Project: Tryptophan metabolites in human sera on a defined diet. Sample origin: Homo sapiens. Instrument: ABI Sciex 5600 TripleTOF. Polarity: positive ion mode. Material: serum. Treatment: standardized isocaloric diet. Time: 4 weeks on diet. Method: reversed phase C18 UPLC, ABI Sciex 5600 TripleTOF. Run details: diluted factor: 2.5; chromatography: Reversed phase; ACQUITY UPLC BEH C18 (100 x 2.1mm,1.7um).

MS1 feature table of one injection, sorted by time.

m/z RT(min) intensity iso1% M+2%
181.177 13.72 2.1e2 - -
183.156 13.72 1.9e2 - -
224.225 13.72 1.3e2 - -
81.076 13.72 1.3e2 - -
164.161 13.72 1.0e2 - -
351.255 13.76 5.2e2 - -
279.412 13.76 4.5e2 - -
343.371 13.76 3.7e2 - -
333.243 13.76 3.0e2 - -
261.176 13.76 3.0e2 - -
368.227 13.76 2.3e2 - -
231.200 13.80 4.6e2 - -
169.139 13.80 4.2e2 - -
237.210 13.80 3.8e2 - -
172.150 13.88 4.9e2 - -
406.322 13.88 4.4e2 - -
414.836 13.88 4.4e2 - -
255.259 13.88 4.2e2 - -
155.121 13.88 3.9e2 - -
237.246 13.88 2.9e2 - -
393.327 13.88 2.5e2 - -
373.311 13.88 1.8e2 - -
381.267 13.92 7.2e2 - -
498.915 13.92 4.6e2 - -
419.364 13.92 4.5e2 - -
441.352 13.92 3.5e2 - -
440.336 13.92 3.3e2 - -
372.403 13.92 2.6e2 - -
343.171 13.92 2.5e2 - -
383.338 13.92 2.4e2 - -
455.015 13.92 1.9e2 - -
189.168 13.92 1.9e2 - -
339.323 13.92 1.6e2 - -
305.265 13.92 1.4e2 - -
341.132 13.92 1.2e2 - -
335.258 13.95 3.7e2 - -
295.224 13.95 3.2e2 - -
456.669 13.95 3.1e2 - -
163.127 13.95 2.0e2 - -
312.288 13.95 1.5e2 - -
